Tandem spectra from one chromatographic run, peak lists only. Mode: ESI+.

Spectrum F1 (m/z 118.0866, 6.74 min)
118.088; 100
82.435; 19

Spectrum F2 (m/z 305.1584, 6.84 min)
305.157; 100
303.139; 40
106.064; 11
125.117; 10
85.029; 8

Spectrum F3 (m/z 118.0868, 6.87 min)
118.086; 100
103.955; 12
85.946; 10
91.055; 6

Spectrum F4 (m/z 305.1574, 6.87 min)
305.159; 100
303.137; 13
259.247; 8
113.063; 7
186.051; 7
207.106; 7
141.089; 6
141.065; 6
303.309; 6
219.163; 5
128.063; 5
95.086; 4

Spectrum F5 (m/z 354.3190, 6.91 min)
331.306; 100
313.293; 62
332.308; 32
131.087; 31
117.072; 31
95.016; 30
113.027; 28
354.315; 21
349.312; 18
147.084; 18
295.282; 16
135.082; 16
79.021; 16
121.068; 15
149.102; 15
77.004; 12
75.026; 10
97.031; 9
314.298; 7
139.075; 7
155.184; 6
97.104; 5
163.114; 5
231.211; 5
312.283; 5
97.068; 5
93.039; 5
153.105; 5

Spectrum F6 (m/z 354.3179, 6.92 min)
331.300; 100
313.293; 57
332.304; 28
131.087; 21
117.074; 21
354.315; 19
147.084; 19
79.022; 17
135.086; 17
95.016; 14
145.105; 13
314.295; 12
113.027; 11
295.287; 9
77.004; 9
85.100; 9
107.054; 9
113.134; 9
93.037; 9
97.103; 8
113.078; 8
75.025; 7
167.130; 7
129.075; 7
235.209; 7
105.074; 5
118.072; 5
349.316; 5

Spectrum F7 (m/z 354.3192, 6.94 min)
331.305; 100
313.292; 56
95.019; 24
131.087; 18
135.085; 18
354.318; 18
79.022; 17
93.037; 14
113.030; 12
332.305; 11
77.006; 11
295.282; 9
75.026; 8
352.229; 8
314.283; 7
147.081; 7
141.116; 7
349.309; 7
177.143; 6
174.136; 6
145.110; 6
245.229; 6
329.304; 6
83.089; 6
84.092; 5
121.068; 5
265.117; 5
149.098; 5

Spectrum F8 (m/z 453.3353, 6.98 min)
187.040; 100
453.329; 99
184.137; 26
147.109; 18
205.041; 18
433.318; 18
123.080; 17
91.056; 15
141.091; 14
188.043; 14
125.138; 13
203.143; 13
423.321; 13
433.357; 13
196.959; 13
303.316; 13
390.331; 13
121.067; 12
277.211; 12
342.206; 12
171.142; 12
187.148; 12
451.381; 12
121.104; 11
257.124; 11
333.161; 11
434.417; 11
233.227; 11

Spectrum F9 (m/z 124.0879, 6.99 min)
124.088; 100
107.050; 32

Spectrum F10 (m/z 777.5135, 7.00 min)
777.514; 100
135.114; 13
657.472; 12
718.508; 10
658.465; 10
597.448; 9
119.086; 8
144.089; 7
121.104; 7
133.099; 7
81.073; 7
107.086; 6
131.089; 6
99.084; 6
661.503; 6
117.093; 6
775.523; 6
161.134; 5
407.981; 5
539.401; 5
598.451; 5
184.073; 5
255.201; 5
357.786; 5
537.393; 4
717.507; 4
419.346; 4
481.767; 4

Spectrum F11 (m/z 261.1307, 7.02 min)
261.132; 100
174.127; 10
259.117; 7
242.116; 6
189.103; 5

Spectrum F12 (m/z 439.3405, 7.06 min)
439.339; 100
437.258; 12
202.956; 12
97.106; 11
142.080; 11
349.299; 11
111.116; 11
319.296; 10
437.324; 10
383.164; 10
380.397; 9
105.071; 9
81.070; 8
234.006; 8
422.345; 8
167.031; 8
300.080; 8
421.150; 8
123.080; 7
150.116; 7
199.165; 7
109.101; 6
317.178; 6
379.167; 5
437.473; 5
381.176; 5
319.145; 4
359.326; 4

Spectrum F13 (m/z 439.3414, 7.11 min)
439.336; 100
437.334; 16
437.248; 16
377.198; 14
379.204; 12
258.041; 11
351.301; 11
96.092; 10
217.124; 10
170.100; 9
135.120; 9
237.153; 9
361.144; 8
205.082; 8
93.074; 7
167.996; 7
121.103; 7
123.116; 7
227.204; 7
240.145; 7
436.344; 7
179.107; 6
206.157; 6
383.282; 6
97.063; 6
147.053; 6
171.100; 6
299.210; 6

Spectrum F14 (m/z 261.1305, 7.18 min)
261.130; 100
84.938; 5
95.084; 5
198.227; 4
146.920; 4
135.023; 4
231.911; 3
191.876; 3
224.124; 2
122.999; 2

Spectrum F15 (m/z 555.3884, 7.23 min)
555.389; 100
83.087; 8
95.086; 8
383.335; 7
121.099; 7
77.008; 6
553.281; 6
375.365; 5
135.118; 5
85.067; 5
279.209; 5
312.299; 4
81.074; 4
189.178; 4
111.118; 4
181.103; 4
237.214; 4
137.095; 4
435.794; 4
553.375; 4
111.079; 4
113.102; 4
206.198; 4
534.348; 4
159.116; 3
161.094; 3
165.087; 3
244.136; 3

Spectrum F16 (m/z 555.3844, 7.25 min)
555.387; 100
311.295; 16
377.386; 5
518.418; 5
343.343; 5
375.360; 5
147.084; 5
459.236; 4
446.296; 4
553.284; 4
97.103; 4
117.092; 4
423.396; 4
228.194; 4
293.194; 4
552.499; 4
131.082; 4
248.131; 4
324.276; 4
219.214; 3
381.367; 3
467.110; 3
133.070; 3
376.364; 3
552.403; 3
149.120; 3
180.091; 3
273.165; 3

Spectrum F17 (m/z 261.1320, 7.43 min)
261.133; 100
217.197; 8
145.107; 7
183.136; 6
87.043; 6
127.917; 5

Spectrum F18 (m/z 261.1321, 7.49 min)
261.133; 100
259.112; 15
243.225; 7
215.144; 6
202.168; 6

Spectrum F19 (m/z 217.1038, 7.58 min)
217.105; 100
132.051; 7

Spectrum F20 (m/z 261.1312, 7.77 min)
261.128; 100
243.139; 9
201.164; 8
234.181; 8
249.911; 7
197.039; 6
213.221; 5

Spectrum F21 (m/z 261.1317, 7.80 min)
261.132; 100
229.137; 6
243.144; 6

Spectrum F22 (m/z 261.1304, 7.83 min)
261.131; 100
245.147; 7
93.070; 6
145.104; 5
87.043; 5
94.862; 5
199.169; 4
119.086; 4

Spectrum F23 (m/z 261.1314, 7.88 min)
261.129; 100
109.099; 13
123.046; 12
110.093; 8
257.964; 8
254.882; 8

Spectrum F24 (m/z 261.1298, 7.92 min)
261.129; 100
78.033; 8
119.084; 5

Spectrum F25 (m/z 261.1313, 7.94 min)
261.130; 100
259.111; 18
259.205; 11
90.060; 8
259.178; 3

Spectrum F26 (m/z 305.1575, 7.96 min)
305.158; 100
303.145; 64
199.171; 16
107.085; 14
111.084; 13
246.168; 12
263.233; 10
187.105; 9
234.100; 7
205.934; 6
302.758; 5
261.132; 4

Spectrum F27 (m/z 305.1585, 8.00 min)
305.159; 100
303.140; 24
285.162; 12
303.034; 10
267.177; 10
152.068; 8
303.199; 5
121.102; 4

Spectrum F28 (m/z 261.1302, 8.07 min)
261.133; 100
109.098; 6
220.883; 5
244.168; 4

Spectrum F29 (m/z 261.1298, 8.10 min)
261.129; 100
199.173; 12
131.024; 9
258.964; 8
133.100; 7

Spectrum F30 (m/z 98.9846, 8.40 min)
98.985; 100
99.082; 13
98.072; 8
98.096; 6

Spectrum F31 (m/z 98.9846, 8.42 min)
98.984; 100
99.080; 25
98.069; 15
99.055; 5

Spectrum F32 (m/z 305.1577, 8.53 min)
305.156; 100
303.140; 29
303.199; 9
244.178; 9
159.074; 8
151.078; 7
286.188; 6
165.163; 5
175.094; 5
175.149; 5

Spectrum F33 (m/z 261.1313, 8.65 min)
261.130; 100
115.050; 11
93.069; 9
97.103; 6
198.179; 4

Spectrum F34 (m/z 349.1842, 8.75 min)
349.180; 100
347.178; 17
134.971; 11
179.149; 11
89.060; 10
173.133; 9
227.195; 9
183.072; 9
293.188; 8
237.161; 7
95.077; 6
331.318; 6

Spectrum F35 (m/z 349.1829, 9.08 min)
349.183; 100
347.169; 36
153.094; 13
199.173; 12
89.062; 11
155.075; 10
104.052; 10
125.046; 10
229.177; 10
119.085; 9
154.063; 9
183.099; 8
156.183; 8
168.090; 8
87.047; 7
228.127; 6
151.096; 3

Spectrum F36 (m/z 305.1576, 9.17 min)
305.156; 100
303.140; 30
285.259; 9
174.983; 7
225.111; 7
231.253; 7
303.305; 6

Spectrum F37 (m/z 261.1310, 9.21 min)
261.130; 100
147.121; 12
198.193; 11
157.104; 8
214.141; 5

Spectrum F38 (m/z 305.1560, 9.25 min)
305.157; 100
303.141; 25
90.060; 5
199.148; 4

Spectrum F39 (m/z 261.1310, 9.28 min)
261.131; 100
160.128; 14
218.211; 13
259.117; 9

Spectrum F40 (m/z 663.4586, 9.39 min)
663.459; 100
439.203; 70
607.391; 69
495.270; 48
383.144; 38
440.209; 34
551.331; 32
327.080; 32
98.987; 24
608.391; 20
384.152; 18
251.052; 16
496.268; 15
497.274; 11
147.117; 10
552.338; 10
309.293; 8
603.565; 7
233.041; 6
333.293; 6
660.617; 6
441.208; 6
267.182; 6
604.554; 6
221.134; 5
596.750; 5
346.099; 5
131.084; 5

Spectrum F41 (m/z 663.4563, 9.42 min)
663.459; 100
607.396; 92
608.396; 57
495.270; 46
439.206; 38
551.333; 36
98.987; 31
383.147; 29
327.082; 24
552.335; 19
496.274; 17
384.148; 13
440.212; 12
267.173; 12
251.046; 8
307.112; 8
328.088; 7
609.394; 6
603.553; 6
563.502; 5
267.205; 5
279.173; 5
119.093; 5
156.103; 5
157.105; 5
278.285; 5
280.290; 5
307.262; 5

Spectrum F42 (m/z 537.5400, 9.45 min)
282.282; 100
299.309; 81
537.539; 57
281.298; 33
283.286; 23
300.310; 12
535.519; 4
200.931; 3
535.367; 3
284.282; 2
397.388; 2
283.244; 2
451.349; 2
100.077; 2
466.057; 2

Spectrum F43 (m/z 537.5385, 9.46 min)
282.281; 100
299.309; 59
537.541; 52
281.298; 22
300.314; 19
283.284; 18
310.305; 3
284.280; 3
249.098; 3
520.528; 3
166.073; 3
254.250; 3
181.169; 2
111.125; 2
110.062; 2

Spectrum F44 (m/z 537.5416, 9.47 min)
282.281; 100
299.307; 59
537.537; 55
281.296; 52
283.285; 28
300.310; 18
87.049; 3
256.261; 3
147.115; 2
299.207; 2
255.234; 2
161.134; 2
271.272; 2

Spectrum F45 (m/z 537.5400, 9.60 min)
282.282; 100
299.308; 51
537.537; 42
281.297; 26
283.284; 23
300.313; 5
284.289; 2

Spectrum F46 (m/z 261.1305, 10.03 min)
261.132; 100
88.040; 11
178.040; 8
203.109; 8
93.071; 5
225.159; 4

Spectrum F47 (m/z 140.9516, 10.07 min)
140.951; 100
126.970; 42
125.073; 12
85.950; 10
116.994; 9
103.955; 9
95.942; 8
113.962; 7
119.970; 7
119.948; 6
128.950; 6

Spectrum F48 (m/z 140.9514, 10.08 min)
140.952; 100
126.971; 25
101.940; 9
123.116; 9
137.958; 7
128.955; 5

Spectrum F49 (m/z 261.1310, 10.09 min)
261.129; 100
198.154; 14
140.071; 13
252.028; 10
201.116; 9
237.895; 9
146.057; 9
254.903; 8
215.160; 7

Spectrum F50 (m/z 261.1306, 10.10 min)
261.133; 100
129.161; 21
152.051; 17
254.904; 17
256.897; 10
108.082; 6

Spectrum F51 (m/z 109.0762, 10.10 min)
109.078; 100
96.010; 39
98.015; 37
87.006; 32
107.019; 24
106.020; 20
85.009; 19

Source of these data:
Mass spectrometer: maXis
Sample: method: RP C18 LC-MS/MS positive, maXis qTOF; run type: blank
Study: AMG 500 antibiotics 09222016
Keywords: Fecal, American Gut, antibiotic
Repository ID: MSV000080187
